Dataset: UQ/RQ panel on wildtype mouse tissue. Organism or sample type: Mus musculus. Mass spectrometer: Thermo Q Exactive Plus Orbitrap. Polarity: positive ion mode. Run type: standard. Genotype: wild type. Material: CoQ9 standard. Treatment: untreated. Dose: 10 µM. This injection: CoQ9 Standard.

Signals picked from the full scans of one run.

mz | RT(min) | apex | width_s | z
970.7 | 8.03 | 7.3e3 | 3 | -
610.2 | 8.03 | 7.1e3 | 3 | -
864.6 | 8.03 | 9.6e3 | 3 | -
820.6 | 8.03 | 9.2e3 | 5 | -
676.5 | 8.03 | 7.2e3 | 10 | -
697.6 | 8.04 | 1.1e4 | 3 | -
730.6 | 8.04 | 1.1e4 | 3 | -
744.6 | 8.04 | 9.5e3 | 2 | -
610.6 | 8.04 | 1.6e4 | 2 | -
833.4 | 8.04 | 7.3e3 | 1 | -
783.6 | 8.05 | 1.3e4 | 1 | -
877.7 | 8.05 | 8.7e3 | 3 | -
696.7 | 8.05 | 2.4e4 | 1 | -
817.5 | 8.05 | 7.4e3 | 4 | -
831.6 | 8.05 | 7.3e3 | 1 | -
636.5 | 8.05 | 7.2e3 | 11 | -
843.7 | 8.05 | 1.1e4 | 2 | -
643.5 | 8.05 | 8.4e3 | 3 | -
773.6 | 8.06 | 1.5e4 | 3 | -
657.5 | 8.06 | 1.2e4 | 2 | -
745.6 | 8.06 | 9.0e3 | 2 | -
816.6 | 8.06 | 7.9e3 | 8 | -
962.7 | 8.06 | 7.0e3 | 1 | -
787.6 | 8.06 | 1.5e4 | 24 | -
731.6 | 8.06 | 9.9e3 | 2 | -
815.6 | 8.06 | 8.7e3 | 5 | -
782.7 | 8.06 | 8.4e3 | 2 | -
771.6 | 8.06 | 8.1e3 | 2 | -
971.7 | 8.06 | 7.4e3 | 2 | -
857.7 | 8.07 | 1.4e4 | 1 | -
829.6 | 8.07 | 1.1e4 | 2 | -
656.5 | 8.07 | 9.5e3 | 1 | -
611.4 | 8.07 | 8.4e3 | 2 | -
847.6 | 8.07 | 8.4e3 | 6 | -
820.6 | 8.07 | 7.6e3 | 1 | -
828.6 | 8.07 | 7.5e3 | 2 | -
724.5 | 8.07 | 7.4e3 | 5 | -
698.8 | 8.07 | 1.4e4 | 2 | -
682.8 | 8.07 | 1.2e4 | 3 | -
964.7 | 8.07 | 8.6e3 | 2 | -
834.7 | 8.07 | 7.5e3 | 3 | -
637.4 | 8.07 | 7.5e3 | 2 | -
744.6 | 8.08 | 9.6e3 | 3 | -
850.7 | 8.08 | 8.7e3 | 2 | -
812.6 | 8.08 | 7.1e3 | 2 | -
696.7 | 8.08 | 2.5e4 | 2 | 1
638.6 | 8.08 | 2.2e4 | 2 | -
646.8 | 8.08 | 1.4e4 | 3 | -
846.6 | 8.08 | 8.5e3 | 8 | -
743.4 | 8.08 | 7.0e3 | 8 | -
657.5 | 8.08 | 1.1e4 | 1 | -
632.6 | 8.08 | 1.1e4 | 8 | -
662.7 | 8.08 | 1.1e4 | 3 | -
782.7 | 8.08 | 1.0e4 | 1 | -
667.6 | 8.08 | 9.7e3 | 2 | -
684.4 | 8.08 | 9.0e3 | 2 | -
798.7 | 8.08 | 7.8e3 | 3 | -
787.6 | 8.09 | 1.3e4 | 2 | -
946.7 | 8.09 | 1.1e4 | 4 | -
900.7 | 8.09 | 8.0e3 | 5 | -
764.6 | 8.09 | 7.2e3 | 2 | -
696.6 | 8.09 | 2.0e4 | 1 | 1
752.5 | 8.09 | 1.9e4 | 1 | -
610.6 | 8.09 | 1.8e4 | 1 | -
605.5 | 8.09 | 1.7e4 | 1 | -
698.8 | 8.09 | 1.3e4 | 1 | -
714.7 | 8.09 | 1.2e4 | 14 | -
954.7 | 8.09 | 1.2e4 | 88 | -
657.5 | 8.09 | 1.1e4 | 1 | -
836.6 | 8.09 | 9.8e3 | 6 | -
864.7 | 8.09 | 9.6e3 | 2 | -
601.5 | 8.09 | 8.6e3 | 9 | -
817.5 | 8.09 | 8.5e3 | 7 | 1
807.6 | 8.09 | 7.7e3 | 1 | -
826.6 | 8.09 | 7.7e3 | 2 | -
755.6 | 8.09 | 7.6e3 | 5 | 1
684.4 | 8.09 | 7.1e3 | 1 | -
943.7 | 8.10 | 1.7e4 | 12 | -
857.7 | 8.10 | 1.7e4 | 3 | -
859.7 | 8.10 | 1.1e4 | 3 | -
888.7 | 8.10 | 9.7e3 | 22 | -
771.6 | 8.10 | 9.3e3 | 3 | -
641.6 | 8.10 | 8.9e3 | 3 | -
845.6 | 8.10 | 8.4e3 | 4 | -
782.7 | 8.10 | 1.2e4 | 1 | -
780.6 | 8.10 | 8.5e3 | 4 | -
610.2 | 8.10 | 7.6e3 | 1 | -
970.7 | 8.10 | 8.5e3 | 1 | -
638.6 | 8.10 | 2.2e4 | 2 | -
696.6 | 8.10 | 2.2e4 | 1 | -
833.5 | 8.10 | 9.4e3 | 2 | 1
611.4 | 8.10 | 9.3e3 | 1 | -
656.5 | 8.10 | 8.6e3 | 2 | -
643.5 | 8.10 | 7.5e3 | 1 | -
662.7 | 8.10 | 7.4e3 | 1 | -
684.4 | 8.10 | 7.0e3 | 2 | -
843.7 | 8.11 | 8.7e3 | 3 | -
717.6 | 8.11 | 9.3e3 | 29 | -
743.6 | 8.11 | 7.0e3 | 2 | -
730.6 | 8.11 | 1.2e4 | 6 | -
